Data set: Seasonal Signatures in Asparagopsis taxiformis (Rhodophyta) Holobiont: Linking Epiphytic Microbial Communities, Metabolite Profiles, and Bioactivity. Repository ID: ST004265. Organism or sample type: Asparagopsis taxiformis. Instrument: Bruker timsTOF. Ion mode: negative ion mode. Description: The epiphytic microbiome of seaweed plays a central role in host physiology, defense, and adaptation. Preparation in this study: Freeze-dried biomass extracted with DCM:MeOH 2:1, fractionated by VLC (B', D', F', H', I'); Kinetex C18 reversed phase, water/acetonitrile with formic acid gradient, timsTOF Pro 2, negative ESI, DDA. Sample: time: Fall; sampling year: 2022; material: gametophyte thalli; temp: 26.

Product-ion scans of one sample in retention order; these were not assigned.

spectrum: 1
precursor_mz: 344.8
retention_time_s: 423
mz: [126.9, 344.8]
intensity: [100, 16]

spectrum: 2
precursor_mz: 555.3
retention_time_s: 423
mz: [126.9, 555.3]
intensity: [19, 100]

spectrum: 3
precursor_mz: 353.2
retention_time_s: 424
mz: [353.2]
intensity: [100]

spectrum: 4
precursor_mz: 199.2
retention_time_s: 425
mz: [199.2]
intensity: [100]

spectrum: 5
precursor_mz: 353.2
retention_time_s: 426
mz: [353.2]
intensity: [100]

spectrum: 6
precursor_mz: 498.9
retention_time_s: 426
mz: [338.9, 339.9, 340.9, 382.9, 384.9]
intensity: [66, 17, 100, 35, 44]

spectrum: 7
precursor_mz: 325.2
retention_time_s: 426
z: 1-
mz: [183.0, 325.1, 325.2, 325.2]
intensity: [6, 2, 3, 100]

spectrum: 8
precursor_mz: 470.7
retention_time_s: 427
mz: [126.9, 195.3, 470.7]
intensity: [100, 12, 90]

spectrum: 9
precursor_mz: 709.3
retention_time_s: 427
mz: [126.9, 325.2, 709.3]
intensity: [87, 29, 100]

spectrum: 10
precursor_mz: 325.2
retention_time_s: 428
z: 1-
mz: [183.0, 325.2, 325.2, 325.2]
intensity: [9, 1, 100, 2]

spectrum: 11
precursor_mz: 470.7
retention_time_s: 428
mz: [126.9, 325.2, 470.7]
intensity: [55, 22, 100]

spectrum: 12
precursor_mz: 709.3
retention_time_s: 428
mz: [126.9, 325.2, 709.4]
intensity: [65, 59, 100]
